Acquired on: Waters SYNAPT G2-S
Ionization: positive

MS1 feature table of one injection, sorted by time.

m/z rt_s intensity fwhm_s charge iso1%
210.111 123 1.8e3 4 - -
319.127 123 1.6e3 6 - -
241.105 123 1.6e3 5 - -
235.170 123 1.3e3 3 - -
316.125 123 1.3e3 5 - -
213.124 123 1.1e3 5 - -
250.144 123 8.5e2 9 - -
268.155 123 8.1e2 7 - -
139.112 123 6.0e2 15 - -
247.097 123 4.5e2 9 - -
263.128 123 4.5e2 9 - -
294.144 124 5.8e3 3 - -
251.088 124 4.8e3 5 - -
242.139 124 4.1e3 6 - -
144.044 124 2.4e3 3 - -
267.120 124 1.9e3 11 - -
236.091 124 1.7e3 9 - -
264.123 124 1.6e3 6 - -
263.089 124 1.3e3 4 - -
311.161 124 1.1e3 3 - -
644.182 124 9.3e2 10 - -
269.138 124 8.8e2 7 - -
268.118 124 8.3e2 6 - -
410.106 124 7.6e2 8 - -
214.145 124 7.3e2 9 - -
280.156 124 7.3e2 10 - -
170.118 124 7.0e2 6 - -
260.093 124 6.6e2 13 - -
161.060 124 3.9e2 8 - -
194.081 125 6.2e3 4 - -
329.154 125 4.2e3 3 - -
280.165 125 3.9e3 6 - -
163.039 125 2.6e3 5 - -
193.086 125 2.2e3 5 - -
123.044 125 2.0e3 4 - -
260.149 125 1.9e3 6 - -
174.055 125 1.7e3 5 - -
192.066 125 1.7e3 3 - -
239.091 125 1.3e3 9 - -
249.111 125 1.2e3 11 - -
266.102 125 1.2e3 7 - -
298.123 125 6.5e2 4 - -
411.199 125 4.0e2 6 - -
129.069 125 4.0e2 12 - -
243.113 126 7.2e3 3 1 21
154.123 126 6.4e3 3 - -
191.107 126 5.9e3 4 - -
225.110 126 5.5e3 4 - -
149.096 126 5.0e3 4 - -
187.123 126 5.0e3 3 - -
265.155 126 4.4e3 5 - -
227.128 126 3.6e3 3 - -
120.081 126 3.3e3 4 - -
135.044 126 2.8e3 4 - -
131.086 126 2.6e3 5 - -
353.084 126 2.5e3 6 - -
167.107 126 2.1e3 7 - -
190.086 126 1.5e3 5 - -
288.126 126 1.5e3 8 - -
105.070 126 1.4e3 44 - -
222.113 126 1.3e3 6 - -
148.112 126 1.2e3 7 - -
145.050 126 1.1e3 6 - -
241.143 126 6.4e2 13 - -
232.064 126 6.4e2 6 - -
250.113 126 4.3e2 4 - -
315.137 126 3.8e2 10 - -
331.136 127 7.2e3 3 - -
150.092 127 4.4e3 3 - -
197.118 127 3.8e3 4 - -
163.112 127 3.6e3 6 - -
223.144 127 3.3e3 7 - -
440.188 127 3.2e3 6 - -
162.092 127 2.9e3 4 - -
219.101 127 2.3e3 5 - -
343.136 127 1.8e3 6 - -
107.086 127 1.8e3 23 - -
145.101 127 1.7e3 8 - -
135.117 127 1.6e3 5 - -
122.061 127 1.6e3 5 - -
121.102 127 1.4e3 12 - -
161.097 127 1.3e3 6 - -
189.091 127 1.1e3 4 - -
237.112 127 1.1e3 3 - -
365.156 127 1.1e3 3 - -
127.039 127 6.1e2 19 - -
267.159 127 4.4e2 26 - -
225.160 128 5.4e3 4 - -
170.097 128 5.0e3 4 - -
234.149 128 4.6e3 5 - -
211.144 128 3.8e3 4 - -
189.102 128 2.1e3 11 - -
168.103 128 1.8e3 5 - -
209.154 128 1.8e3 9 - -
217.123 128 6.1e2 23 - -
231.102 128 5.7e2 17 - -
143.085 128 4.0e2 12 - -
202.098 129 4.4e3 5 - -
279.170 129 3.2e3 6 - -
237.148 129 1.0e3 11 - -
309.131 129 7.6e2 17 - -
357.150 129 7.2e2 8 - -
211.108 129 6.5e2 11 - -
243.138 129 6.4e2 21 - -
277.119 131 1.5e3 4 - -
164.107 131 1.2e3 9 - -
280.116 131 1.1e3 12 - -
159.118 131 9.0e2 13 - -
464.259 131 8.4e2 13 - -
253.145 131 7.7e2 8 - -
149.132 131 5.2e2 11 - -
341.120 131 5.0e2 14 - -
302.196 131 4.7e2 5 - -
171.117 131 4.3e2 10 - -
279.134 132 6.2e3 5 - -
196.095 132 5.2e3 6 - -
184.145 132 4.6e3 4 - -
134.097 132 3.2e3 5 - -
273.076 132 2.7e3 7 - -
245.095 132 2.3e3 3 - -
355.172 132 2.2e3 5 - -
207.138 132 1.7e3 8 - -
123.081 132 1.5e3 7 - -
209.128 132 1.3e3 8 - -
225.149 132 1.0e3 14 - -
221.129 132 7.9e2 5 - -
401.179 132 6.1e2 23 - -
263.139 132 5.9e2 22 - -
281.137 132 4.9e2 14 - -
439.159 132 3.5e2 9 - -
198.112 133 7.4e3 7 1 14
194.190 133 5.5e3 6 - -
238.144 133 3.0e3 4 - -
165.091 133 2.7e3 7 - -
251.139 133 2.7e3 6 - -
252.121 133 2.5e3 4 - -
170.118 133 1.9e3 5 - -
193.086 133 1.7e3 7 - -
230.139 133 1.5e3 6 - -
371.132 133 1.3e3 10 - -
155.107 133 1.3e3 4 - -
684.210 133 1.0e3 5 - -
211.095 133 9.8e2 13 - -
159.101 133 9.6e2 6 - -
387.126 133 9.0e2 9 - -
171.102 133 9.0e2 13 - -
201.126 133 8.3e2 17 - -
145.065 133 5.0e2 16 - -
143.107 133 4.5e2 8 - -
592.297 134 5.7e3 18 1 33
176.107 134 3.6e3 3 - -
133.102 134 3.1e3 12 - -
463.255 134 2.9e3 13 1 25
225.160 134 2.4e3 4 - -
193.122 134 2.3e3 4 - -
345.153 134 2.1e3 5 - -
175.112 134 1.7e3 5 - -
204.102 134 1.6e3 5 - -
211.132 134 1.4e3 4 - -
181.049 134 9.9e2 4 - -
265.105 134 7.4e2 7 - -
204.068 134 7.2e2 7 - -
220.098 134 6.0e2 22 - -
319.163 134 5.2e2 9 - -
290.196 134 4.7e2 4 - -
152.071 134 4.2e2 8 - -
293.137 134 3.9e2 7 - -
250.144 135 4.4e3 3 - -
373.149 135 2.8e3 4 - -
197.117 135 2.4e3 4 - -
414.248 135 2.2e3 3 - -
223.095 135 2.1e3 4 - -
152.107 135 2.1e3 10 - -
297.167 135 2.1e3 6 - -
307.116 135 2.1e3 4 - -
160.076 135 1.8e3 6 - -
179.107 135 1.5e3 6 - -
156.066 135 1.4e3 5 - -
254.139 135 1.0e3 7 - -
193.159 135 9.4e2 8 - -
423.162 135 8.7e2 12 - -
221.154 135 8.4e2 6 - -
365.118 135 6.2e2 10 - -
403.195 135 5.3e2 14 - -
304.118 135 4.9e2 12 - -
318.135 135 3.6e2 5 - -
109.065 136 7.1e3 4 - -
351.138 136 4.2e3 7 - -
385.077 136 2.3e3 3 - -
184.097 136 2.0e3 5 - -
153.090 136 2.0e3 5 - -
118.066 136 1.8e3 5 - -
344.206 136 1.3e3 9 - -
252.160 136 1.2e3 6 - -
164.038 136 1.1e3 7 - -
283.166 136 1.0e3 9 - -
207.101 136 9.9e2 13 - -
349.120 136 7.5e2 4 - -
316.123 136 6.8e2 10 - -
237.123 136 6.0e2 6 - -
270.171 136 5.6e2 5 - -
350.126 136 5.1e2 8 - -
327.202 137 4.7e3 3 - -
274.108 137 2.5e3 6 - -
285.076 137 2.4e3 4 - -
165.128 137 2.0e3 5 - -
357.152 137 1.9e3 8 - -
306.132 137 1.4e3 7 - -
265.155 137 1.3e3 4 - -
253.118 137 1.2e3 5 - -
258.132 137 9.4e2 5 - -
227.164 137 9.1e2 8 - -
282.132 137 8.6e2 9 - -
425.173 137 8.3e2 12 - -
311.162 137 7.6e2 14 - -
383.132 137 4.5e2 9 - -
251.090 137 4.5e2 12 - -
311.182 137 3.6e2 9 - -
503.121 138 4.8e3 5 1 26
187.086 138 4.8e3 6 - -
360.147 138 2.3e3 3 - -
239.125 138 2.2e3 6 - -
181.122 138 1.8e3 5 - -
159.092 138 1.7e3 4 - -
215.082 138 1.4e3 5 - -
342.136 138 9.2e2 5 - -
269.172 138 9.1e2 6 - -
173.117 138 6.7e2 6 - -
301.120 138 4.1e2 6 - -
305.102 139 1.9e3 3 - -
139.075 139 1.7e3 3 - -
251.128 139 1.2e3 8 - -
126.066 139 1.1e3 4 - -
161.133 139 3.6e2 21 - -
326.196 140 4.3e3 5 - -
293.149 140 2.5e3 5 1 16
251.127 140 1.7e3 5 - -
188.107 140 1.6e3 6 - -
229.087 140 1.5e3 7 - -
192.066 140 5.8e2 6 - -
191.070 140 4.4e2 22 - -
376.150 141 6.3e3 3 - -
469.074 141 4.8e3 4 - -
162.092 141 1.8e3 4 - -
107.050 141 1.7e3 5 - -
211.130 141 1.7e3 5 - -
205.097 141 1.4e3 4 - -
194.118 141 4.3e2 7 - -
187.076 141 3.6e2 11 - -
231.080 142 3.7e3 3 - -
136.076 142 1.7e3 6 - -
299.128 142 1.2e3 4 - -
399.164 142 1.1e3 6 - -
162.055 142 6.7e2 8 - -
162.022 142 5.0e2 12 - -
263.164 142 5.0e2 6 - -
245.153 142 4.5e2 9 - -
397.146 142 3.9e2 7 - -
292.117 142 3.7e2 4 - -
180.138 144 6.4e3 3 - -
248.126 144 5.6e3 3 - -
266.137 144 5.4e3 4 - -
109.102 144 5.4e3 5 - -
151.112 144 3.3e3 6 - -
170.081 144 3.1e3 3 - -
158.081 144 1.9e3 6 - -
225.124 144 1.6e3 9 - -
242.175 144 1.4e3 3 - -
267.137 144 9.8e2 8 - -
327.121 144 8.6e2 3 - -
461.107 144 8.6e2 3 - -
299.092 144 8.6e2 4 - -
168.104 144 6.1e2 8 - -
249.113 144 5.6e2 7 - -
288.123 144 4.0e2 7 - -
111.081 145 4.7e3 5 - -
133.101 145 2.8e3 8 - -
123.117 145 2.8e3 6 - -
289.070 145 2.7e3 6 - -
425.177 145 2.5e3 6 - -
135.044 145 1.8e3 8 - -
288.091 145 1.7e3 4 - -
233.154 145 1.7e3 5 - -
224.060 145 1.6e3 5 - -
269.175 145 1.6e3 3 - -
207.066 145 1.5e3 6 - -
195.138 145 8.9e2 4 - -
284.093 145 8.5e2 6 - -
352.160 145 8.0e2 5 - -
223.132 145 7.9e2 9 - -
251.164 145 6.3e2 11 - -
223.169 145 5.4e2 6 - -
169.086 145 4.8e2 11 - -
116.071 145 3.6e2 14 - -
283.152 145 3.6e2 16 - -
175.148 146 5.0e3 4 - -
270.170 146 4.3e3 4 - -
252.160 146 2.6e3 4 - -
427.193 146 1.4e3 6 - -
253.050 146 1.2e3 7 - -
348.184 146 9.7e2 7 - -
177.127 146 8.9e2 6 - -
281.149 146 6.2e2 6 - -
309.181 146 5.6e2 14 - -
153.128 146 4.7e2 8 - -
239.089 146 3.9e2 5 - -
147.044 146 3.6e2 20 - -
224.128 147 5.9e3 5 - -
182.129 147 3.4e3 5 - -
264.121 147 3.1e3 5 - -
485.047 147 3.1e3 5 - -
215.071 147 2.0e3 5 - -
287.092 147 1.4e3 6 - -
293.041 147 9.0e2 4 - -
331.136 147 5.2e2 5 - -
255.065 148 6.2e3 5 1 16
426.176 148 3.2e3 5 - -
239.126 148 9.7e2 8 - -
238.145 148 8.2e2 8 - -
120.081 148 8.2e2 8 - -
355.172 148 7.4e2 10 - -
280.117 148 3.4e2 6 - -
369.152 149 2.0e3 4 - -
322.132 149 1.6e3 6 - -
241.105 149 1.3e3 12 - -
328.176 149 1.1e3 13 - -
344.113 149 8.6e2 4 - -
318.218 149 6.1e2 7 - -
223.096 150 2.3e3 4 - -
181.086 150 2.2e3 4 - -
304.122 150 1.2e3 5 - -
401.181 150 1.1e3 5 - -
272.091 150 6.6e2 5 - -
246.074 150 6.5e2 12 - -
298.127 150 6.4e2 3 - -
343.137 150 6.1e2 9 - -
289.108 150 5.9e2 5 - -
451.193 150 5.2e2 8 - -
261.150 150 3.5e2 20 - -
196.095 151 5.2e3 4 - -
212.059 151 1.7e3 4 - -
285.076 151 1.3e3 4 - -
293.138 151 5.7e2 12 - -
211.133 151 5.0e2 24 - -
239.165 151 4.3e2 16 - -
243.121 151 3.9e2 11 - -
373.146 152 6.1e3 4 - -
471.090 152 5.6e3 5 - -
242.139 152 3.3e3 6 - -
259.097 152 3.0e3 4 - -
157.123 152 2.8e3 4 - -
156.066 152 2.5e3 5 - -
343.186 152 2.2e3 4 - -
166.123 152 2.1e3 7 - -
315.144 152 1.7e3 3 - -
107.049 152 1.6e3 4 - -
155.107 152 1.4e3 5 - -
139.112 152 1.3e3 5 - -
148.040 152 1.3e3 5 - -
282.132 152 1.1e3 6 - -
279.133 152 1.1e3 6 - -
173.117 152 1.1e3 6 - -
149.060 152 9.5e2 5 - -
313.159 152 9.0e2 6 - -
260.094 152 8.1e2 5 - -
371.170 152 7.1e2 10 - -
372.237 152 6.6e2 7 - -
477.103 153 5.6e3 4 - -
301.071 153 4.0e3 4 - -
385.147 153 3.8e3 7 - -
178.086 153 2.9e3 13 - -
224.129 153 2.1e3 4 - -
192.102 153 1.7e3 5 - -
201.112 153 1.5e3 4 - -
165.092 153 1.4e3 13 - -
183.101 153 1.3e3 4 - -
132.081 153 1.2e3 17 1 17
307.164 153 9.0e2 6 - -
220.098 153 8.5e2 4 - -
285.182 153 7.7e2 6 - -
231.101 153 7.2e2 4 - -
240.160 153 6.7e2 8 - -
251.137 153 5.3e2 12 - -
194.117 153 4.9e2 13 - -
236.166 153 3.7e2 17 - -
287.089 153 3.5e2 8 - -
150.092 154 2.4e3 9 - -
337.212 154 2.2e3 4 - -
214.144 154 1.4e3 8 - -
120.082 154 6.4e2 6 - -
327.123 154 6.2e2 8 - -
279.159 154 6.0e2 16 - -
313.162 154 5.8e2 10 - -
151.039 154 5.6e2 6 - -
224.091 154 5.4e2 10 - -
178.122 154 3.9e2 9 - -
270.079 156 6.2e3 16 - -
202.123 156 4.0e3 4 - -
174.092 156 2.2e3 13 - -
191.070 156 1.6e3 4 - -
